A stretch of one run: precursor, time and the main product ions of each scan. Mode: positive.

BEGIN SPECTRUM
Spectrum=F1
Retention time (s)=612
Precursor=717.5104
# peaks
279.199   3214
425.330   4723
439.342   6787
447.291   3929
447.315   4225
448.343   3374
461.318   6888
461.337   6008
463.308   3393
477.234   3275
565.509   4232
565.534   9283
566.520   4166
566.536   4287
587.503   9999
588.518   5007
617.490   3154
647.537   3154
END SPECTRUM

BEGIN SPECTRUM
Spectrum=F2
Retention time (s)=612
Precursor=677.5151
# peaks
157.187   2991
208.142   4639
309.281   4021
424.368   4229
461.401   3093
475.544   4743
640.570   9999
641.583   7988
643.484   3196
645.217   3093
END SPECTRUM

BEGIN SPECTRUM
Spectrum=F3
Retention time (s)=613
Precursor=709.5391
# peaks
163.078   5099
175.104   7342
207.104   4896
279.859   9385
294.188   6732
296.167   7138
309.274   4896
312.235   5302
321.195   7955
334.245   4896
342.348   6935
346.291   5302
359.233   5302
398.278   7549
419.334   5712
467.348   5099
491.351   7342
592.254   9999
END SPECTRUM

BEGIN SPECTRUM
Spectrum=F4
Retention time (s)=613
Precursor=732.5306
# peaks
181.078   1874
181.089   3193
283.273   2047
453.362   5179
454.371   1595
461.310   1837
475.337   9999
475.363   1506
476.351   4153
477.348   1659
490.337   1747
490.377   1807
551.502   3156
551.515   1929
573.496   4666
574.487   2045
574.520   1476
588.522   3251
END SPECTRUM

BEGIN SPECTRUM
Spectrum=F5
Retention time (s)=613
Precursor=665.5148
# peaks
236.770   505
283.262   8132
283.275   2981
284.274   1367
305.243   505
309.274   1355
309.283   1672
311.299   9999
372.247   652
379.301   505
384.824   547
410.073   463
457.100   694
538.384   463
539.937   526
554.064   610
629.401   673
665.521   2795
END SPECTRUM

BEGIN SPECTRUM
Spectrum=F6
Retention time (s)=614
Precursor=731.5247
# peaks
181.079   1787
181.088   1532
193.196   2252
359.759   1276
440.363   1682
460.253   1682
461.329   2769
468.388   1737
475.326   3976
475.350   9999
476.319   1493
489.361   1276
490.371   2068
503.366   2279
537.508   1249
551.508   3393
573.488   2225
731.535   3527
END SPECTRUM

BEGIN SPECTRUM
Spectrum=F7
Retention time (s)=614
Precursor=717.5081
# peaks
153.045   2906
155.186   1533
195.103   2341
447.309   4964
447.333   3551
461.317   2554
461.332   4874
462.332   3430
489.341   2100
565.497   2430
565.524   9999
566.545   2825
574.551   2221
579.942   1776
587.465   2100
587.502   2583
587.524   4522
590.521   2421
END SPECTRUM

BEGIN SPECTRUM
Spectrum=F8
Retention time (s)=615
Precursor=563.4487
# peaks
207.136   7872
217.119   3936
269.140   6067
273.898   3772
282.279   4590
291.237   5081
314.278   4263
361.315   5413
420.280   3936
424.337   6231
429.290   9999
441.785   4263
477.346   4263
490.323   8035
502.408   6722
529.986   5249
547.491   7049
563.456   3772
END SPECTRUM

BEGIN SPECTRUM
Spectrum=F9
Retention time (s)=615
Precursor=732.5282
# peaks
181.083   2476
239.224   1083
421.333   1238
447.312   1218
461.334   1508
475.342   9999
476.357   3093
489.346   2988
489.362   1572
503.373   1121
507.378   928
551.478   1218
551.518   1373
552.521   1682
573.492   1257
573.527   1102
574.487   2242
574.519   928
END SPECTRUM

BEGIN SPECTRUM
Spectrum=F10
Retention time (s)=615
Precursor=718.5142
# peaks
153.051   5355
433.299   5427
436.487   4170
439.345   4284
447.310   3941
448.298   4741
461.324   6799
462.344   3998
463.319   3258
464.314   4055
475.344   4246
476.344   3827
489.365   4513
491.338   5143
565.517   9999
566.525   8327
587.468   3827
587.505   6015
END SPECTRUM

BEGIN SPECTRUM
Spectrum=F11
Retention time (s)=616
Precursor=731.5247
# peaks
181.084   8727
195.098   3308
266.135   2231
437.272   2512
447.298   2271
461.319   2591
462.345   1714
475.335   9999
475.352   4000
476.357   1914
489.353   9323
491.349   1953
551.504   3352
551.527   3223
552.490   1754
559.495   2073
565.527   1754
573.486   5381
END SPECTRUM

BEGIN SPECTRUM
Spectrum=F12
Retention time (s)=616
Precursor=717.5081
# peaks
153.049   1892
426.345   1752
434.295   2838
440.340   1892
447.281   1308
447.313   6779
448.274   1169
461.326   9999
461.369   1194
508.383   1615
565.518   6120
566.513   2228
566.537   4836
587.497   6909
587.524   5477
588.516   2950
589.509   1948
669.783   1225
END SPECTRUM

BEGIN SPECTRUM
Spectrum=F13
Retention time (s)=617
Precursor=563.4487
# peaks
153.055   1687
210.148   1540
217.108   1761
220.165   2495
262.222   1981
294.149   2640
317.173   2934
327.333   1761
335.913   1687
367.215   3302
383.287   2127
399.361   2274
433.296   3447
447.297   2127
538.879   3008
552.707   2274
554.877   1761
563.446   9999
END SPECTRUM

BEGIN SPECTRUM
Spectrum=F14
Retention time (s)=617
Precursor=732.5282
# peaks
181.088   2223
195.097   1931
307.252   857
440.377   1075
453.363   1749
461.325   2077
475.340   9999
476.350   1549
477.326   1275
489.345   1139
489.362   1222
490.362   966
490.400   892
503.380   1894
559.466   1390
587.451   984
587.503   874
732.530   1342
END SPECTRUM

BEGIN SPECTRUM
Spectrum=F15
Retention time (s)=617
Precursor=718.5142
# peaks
153.050   6317
153.061   3284
371.166   2644
425.319   2120
434.304   1679
439.335   5004
447.311   3933
461.326   9999
462.326   3136
475.347   5167
537.499   2297
565.519   9204
565.544   2678
566.529   6987
566.557   1899
587.502   6493
588.494   3002
708.777   2385
END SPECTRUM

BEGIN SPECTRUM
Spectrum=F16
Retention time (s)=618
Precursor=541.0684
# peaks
285.044   9999
END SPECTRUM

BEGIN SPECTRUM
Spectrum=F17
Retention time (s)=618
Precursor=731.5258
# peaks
181.079   4891
181.087   3852
195.099   3046
453.363   4587
461.325   4530
467.398   4686
475.329   2460
475.349   9999
475.372   2572
476.345   3456
476.363   2478
477.355   4322
489.349   5304
545.467   2293
551.504   3431
552.511   2265
573.484   4937
574.492   3923
END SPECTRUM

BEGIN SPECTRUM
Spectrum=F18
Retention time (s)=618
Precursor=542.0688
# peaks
465.203   9999
END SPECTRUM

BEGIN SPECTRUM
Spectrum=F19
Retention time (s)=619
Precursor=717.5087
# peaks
433.288   5558
439.332   2932
439.357   3912
440.347   3345
447.310   6064
447.333   3188
448.311   5093
461.321   9999
475.340   6453
565.501   3576
565.529   6234
566.569   2315
567.541   2728
587.017   3755
587.482   5419
587.505   8848
588.512   5249
628.469   2160
END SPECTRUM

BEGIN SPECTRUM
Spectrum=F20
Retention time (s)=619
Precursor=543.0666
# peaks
168.034   4515
178.059   4015
484.414   4015
486.385   9999
494.939   4892
501.491   6898
506.403   9658
507.404   6020
538.619   7526
END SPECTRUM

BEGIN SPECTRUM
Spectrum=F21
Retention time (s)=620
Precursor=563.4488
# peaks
212.834   8749
327.301   7499
364.923   5000
410.289   5000
429.319   5416
434.355   4583
435.368   4791
441.797   5000
470.419   6044
483.009   9999
519.317   5000
534.542   5000
535.545   5000
546.620   6253
549.162   5836
554.364   6253
563.445   8544
END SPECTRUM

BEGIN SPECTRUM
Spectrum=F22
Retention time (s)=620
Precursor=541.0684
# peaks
283.051   9999
END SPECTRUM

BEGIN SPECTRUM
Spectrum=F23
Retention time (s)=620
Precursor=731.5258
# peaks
181.086   2161
403.285   867
453.354   867
453.374   773
461.331   3674
462.337   1193
475.340   9999
476.340   1371
489.355   1355
489.376   1609
490.360   1546
503.372   1230
504.377   867
537.483   962
551.519   3123
573.496   1199
574.515   962
602.508   788
END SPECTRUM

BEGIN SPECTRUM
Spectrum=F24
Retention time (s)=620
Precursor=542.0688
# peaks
541.120   9999
542.122   5248
END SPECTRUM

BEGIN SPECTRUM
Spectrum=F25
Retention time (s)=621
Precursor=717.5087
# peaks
153.055   1377
199.884   1377
285.191   1545
308.308   1517
433.303   1208
440.340   1264
447.313   9999
461.320   4725
461.360   1726
462.337   2340
463.339   1292
565.529   3202
566.508   2220
566.530   3414
587.481   1885
587.501   3510
587.524   1977
588.510   2639
END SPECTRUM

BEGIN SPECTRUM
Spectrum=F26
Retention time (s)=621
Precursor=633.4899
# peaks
310.301   9999
455.771   4814
467.384   6049
475.335   4814
481.378   4072
615.481   4072
END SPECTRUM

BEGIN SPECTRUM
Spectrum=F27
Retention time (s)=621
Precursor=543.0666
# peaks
308.207   9999
466.343   8075
490.435   8268
507.397   8461
END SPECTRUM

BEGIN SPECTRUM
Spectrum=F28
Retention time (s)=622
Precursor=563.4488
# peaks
235.245   4199
281.299   5212
307.153   3764
310.324   4344
367.809   4199
375.101   5212
426.772   4344
444.311   3908
466.467   3764
471.345   5068
546.485   4488
563.450   9999
END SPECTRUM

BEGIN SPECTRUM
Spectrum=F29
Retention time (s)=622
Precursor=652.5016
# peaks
426.276   7921
635.676   9999
END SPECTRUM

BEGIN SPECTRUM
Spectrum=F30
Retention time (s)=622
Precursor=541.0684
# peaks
541.120   9999
END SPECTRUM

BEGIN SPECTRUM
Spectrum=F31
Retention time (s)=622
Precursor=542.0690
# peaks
541.120   9999
542.122   5727
END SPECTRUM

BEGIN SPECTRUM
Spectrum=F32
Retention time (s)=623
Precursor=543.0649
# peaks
217.127   8934
399.290   7723
446.366   9999
END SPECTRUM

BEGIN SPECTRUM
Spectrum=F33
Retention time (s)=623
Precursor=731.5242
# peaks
181.081   1476
195.098   2917
249.152   1613
431.297   1751
453.360   2227
453.371   5170
461.320   3399
475.342   9999
476.342   3605
489.358   5341
503.355   1613
503.381   3468
538.473   1888
551.502   6453
552.514   1510
561.595   1613
573.497   8642
587.494   1923
END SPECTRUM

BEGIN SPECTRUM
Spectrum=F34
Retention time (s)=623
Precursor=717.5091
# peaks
421.328   1889
425.335   2535
433.308   1776
439.350   3869
447.307   9999
448.311   4022
461.327   2567
461.351   3961
463.330   1889
471.309   1843
475.334   3961
489.358   2257
548.420   1797
565.517   7696
566.543   3686
573.504   2165
587.499   4279
588.513   8081
END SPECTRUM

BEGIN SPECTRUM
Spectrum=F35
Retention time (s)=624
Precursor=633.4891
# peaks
353.240   3854
355.298   4744
377.193   7586
378.195   5040
475.354   9999
END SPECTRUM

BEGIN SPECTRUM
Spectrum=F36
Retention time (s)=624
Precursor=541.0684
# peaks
283.262   9999
END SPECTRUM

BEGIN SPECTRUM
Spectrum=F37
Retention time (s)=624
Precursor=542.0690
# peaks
349.236   5179
480.915   9999
END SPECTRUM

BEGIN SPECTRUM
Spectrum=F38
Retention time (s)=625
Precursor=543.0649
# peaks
201.856   4042
225.075   5103
235.135   5317
242.286   4042
270.236   4466
284.699   6170
288.131   8719
324.140   9999
327.258   5103
346.942   4253
387.259   5103
446.352   8506
466.401   4680
486.405   9146
501.341   5103
521.601   7445
527.379   6591
538.909   5530
END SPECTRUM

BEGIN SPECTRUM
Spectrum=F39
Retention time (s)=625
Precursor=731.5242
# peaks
181.082   1658
195.101   733
453.352   801
463.317   906
475.345   9999
476.340   2000
476.359   854
477.353   669
489.364   1564
490.356   753
503.398   766
551.521   1175
552.496   690
553.520   647
573.486   625
573.508   625
579.534   744
731.525   906
END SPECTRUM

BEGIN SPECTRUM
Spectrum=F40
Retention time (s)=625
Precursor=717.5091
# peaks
153.051   3362
249.261   1265
421.301   1054
425.314   2107
433.306   2258
447.316   2849
448.307   2421
461.310   2318
461.328   4063
475.343   2445
559.483   1081
565.524   8029
566.517   1246
566.539   2458
573.418   1174
587.499   9999
588.491   1441
588.520   3287
END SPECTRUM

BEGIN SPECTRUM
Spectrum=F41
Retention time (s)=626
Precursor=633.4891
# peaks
282.286   1895
355.163   1895
377.198   3838
378.219   1992
475.346   9999
476.365   2089
507.776   3401
522.429   1604
621.311   1653
END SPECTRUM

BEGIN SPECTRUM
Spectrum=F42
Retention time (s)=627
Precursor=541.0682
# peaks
150.131   6314
171.120   7365
197.232   5260
207.046   6314
224.055   5789
285.038   6050
295.127   6840
298.300   6314
311.304   9999
339.199   6314
343.133   5789
378.290   5789
411.283   9469
416.051   8419
432.052   6575
448.728   6840
453.303   6050
508.260   5260
END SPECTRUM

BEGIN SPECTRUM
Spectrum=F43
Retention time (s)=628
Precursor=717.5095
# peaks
153.053   3822
177.017   5264
309.283   2764
411.317   2819
433.293   5458
439.359   2819
447.306   9388
447.327   3084
448.309   3509
454.359   3031
461.325   9999
475.319   3457
537.492   3883
565.519   5210
573.500   2924
587.499   5091
587.519   3910
588.504   2605
END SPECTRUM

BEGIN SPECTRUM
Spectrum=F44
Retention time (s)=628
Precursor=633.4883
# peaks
224.221   8034
362.140   9280
448.327   8034
475.335   9999
498.022   7140
504.364   8034
550.548   7140
END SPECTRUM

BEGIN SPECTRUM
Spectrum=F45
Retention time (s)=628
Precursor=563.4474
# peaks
275.172   4117
282.283   9999
317.026   5146
396.230   8088
430.350   4117
441.796   9266
448.355   4853
461.364   7502
477.264   4853
483.521   4853
505.510   4853
563.442   8741
END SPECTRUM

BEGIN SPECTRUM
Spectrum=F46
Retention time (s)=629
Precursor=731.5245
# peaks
153.053   1132
181.086   8279
195.099   2352
453.360   3438
461.327   1243
462.328   1864
475.332   9999
475.354   6709
476.340   4002
476.368   1311
489.346   1424
490.335   1043
503.377   1221
505.379   1043
552.508   1147
573.492   4371
574.477   1287
574.505   1376
END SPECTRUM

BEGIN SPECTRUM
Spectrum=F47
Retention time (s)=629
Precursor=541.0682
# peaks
159.116   3378
203.185   6489
283.049   2703
283.255   3786
284.060   3649
291.191   3108
307.729   3244
308.040   2974
312.327   3244
330.961   3786
424.313   2703
446.363   3515
455.823   2837
460.710   6355
466.791   3244
506.395   9999
513.338   2837
531.783   3515
END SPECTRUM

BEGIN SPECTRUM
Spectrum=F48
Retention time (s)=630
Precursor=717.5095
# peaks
153.048   5894
342.324   2315
401.001   2367
433.274   3316
433.300   2105
434.290   2367
439.344   5741
447.316   9999
461.331   6023
462.354   2473
524.509   2052
565.523   4697
565.549   2105
566.523   3525
566.543   2895
580.602   2947
587.515   5861
588.506   2210
END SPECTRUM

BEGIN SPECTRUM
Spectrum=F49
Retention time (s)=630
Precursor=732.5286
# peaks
181.077   2534
181.089   1896
453.342   1373
453.361   3267
461.327   2090
475.328   5434
475.346   9999
476.344   4388
476.366   1626
489.361   4076
490.371   2158
504.384   1351
551.515   4710
552.519   1699
559.464   2201
573.487   4630
573.515   1503
574.492   1366
END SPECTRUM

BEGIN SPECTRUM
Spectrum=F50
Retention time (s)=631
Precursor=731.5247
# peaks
181.084   6089
453.368   1373
454.408   686
461.329   909
462.344   931
475.340   9999
476.332   827
476.347   3017
489.361   923
490.382   834
504.405   919
551.503   3053
551.522   1413
552.504   1413
573.486   1518
574.505   919
665.365   760
731.521   1229
END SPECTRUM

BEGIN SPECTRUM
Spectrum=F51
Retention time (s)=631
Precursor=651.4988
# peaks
651.415   79
651.502   56
651.555   9999
END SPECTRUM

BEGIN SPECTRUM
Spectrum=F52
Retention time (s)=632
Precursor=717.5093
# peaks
153.051   2588
167.064   1929
267.286   3045
323.223   2335
447.309   9503
448.315   2335
461.316   5738
461.339   3401
476.346   1980
531.968   2740
545.403   4518
559.440   2132
565.501   5891
565.524   5853
573.441   2437
587.497   9999
588.497   1929
655.518   2082
END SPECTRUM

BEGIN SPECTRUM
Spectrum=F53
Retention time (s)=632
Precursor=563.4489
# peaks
169.054   6199
247.249   4796
265.280   5799
267.280   7994
277.222   5399
295.249   5799
377.242   7394
411.367   5599
414.866   4796
442.810   8593
447.377   5799
481.259   9999
529.221   4796
530.474   4796
533.402   5599
546.490   5599
END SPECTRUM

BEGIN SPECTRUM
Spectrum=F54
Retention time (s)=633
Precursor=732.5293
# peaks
195.102   992
196.097   820
240.064   1088
240.249   971
453.361   900
461.318   2337
475.337   9999
476.349   4808
489.343   1658
489.372   846
505.361   967
537.491   1679
551.514   2687
552.499   1129
552.516   1770
573.480   1075
574.512   826
717.757   1357
END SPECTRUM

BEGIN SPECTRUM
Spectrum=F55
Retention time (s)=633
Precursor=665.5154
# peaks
281.247   1210
283.264   9999
309.270   348
311.294   8757
341.009   672
341.022   590
355.075   541
398.268   631
403.259   476
405.312   335
421.214   335
430.103   489
488.272   502
493.408   412
532.490   373
554.580   425
628.581   489
665.514   1248
END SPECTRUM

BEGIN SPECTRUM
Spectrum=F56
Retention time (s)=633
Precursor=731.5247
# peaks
177.110   1228
181.075   1115
181.088   1924
195.102   1332
239.238   1061
453.349   1120
461.324   2044
462.332   1457
475.341   9999
476.351   2812
477.349   1905
489.366   2956
505.319   978
532.155   1124
551.490   1487
551.507   1635
552.515   978
573.495   5310
END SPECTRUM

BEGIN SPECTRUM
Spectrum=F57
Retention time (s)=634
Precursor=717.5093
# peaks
167.074   2281
266.116   1901
304.205   3650
345.254   4638
347.816   1901
361.315   2053
429.473   2738
437.243   4182
439.351   1901
447.303   9999
447.320   6124
461.082   2738
461.326   6541
489.350   2053
559.490   3956
565.546   6462
566.516   4740
573.497   2965
END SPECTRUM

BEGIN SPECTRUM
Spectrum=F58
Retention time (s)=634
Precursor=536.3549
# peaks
163.117   920
265.176   767
281.052   1441
281.290   736
328.251   1288
364.213   1288
387.146   1595
412.478   797
431.387   767
450.551   951
476.386   9999
477.369   767
477.389   1458
478.412   1349
481.877   1441
490.399   1319
497.346   1503
517.290   1319
END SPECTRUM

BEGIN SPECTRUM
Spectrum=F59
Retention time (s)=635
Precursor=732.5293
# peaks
181.080   1026
453.364   2441
461.327   1847
475.337   9999
475.352   4145
476.343   2933
476.372   1190
477.355   964
489.356   2133
490.368   944
505.374   944
551.513   4756
559.461   1436
573.499   1847
627.430   923
694.551   1128
705.483   1005
732.532   1598
END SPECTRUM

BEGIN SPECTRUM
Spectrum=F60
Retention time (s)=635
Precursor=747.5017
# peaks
207.176   3965
307.150   5075
324.236   4602
333.224   4760
423.333   3965
437.205   6978
447.317   4285
447.386   4124
460.436   8886
491.340   6822
501.904   4124
532.409   4919
628.039   4443
677.433   4124
707.535   6822
707.576   4124
718.111   6978
747.507   9999
END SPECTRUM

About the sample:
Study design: Eelgrass (Zostera marina) leaf surface and whole tissue metabolites were compared across extraction methods by LC-MS/MS to understand chemical defence against epiphytic yeasts. Surface extracts were obtained by C18 adsorption or isopropanol dipping, and whole leaf extracts by methanol extraction before and after surface removal.
Method: UPLC-QTOF DDA MS/MS, 1 uL injection
Run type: blank
Data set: Zostera 171106 CDWpeak 150-1200mz
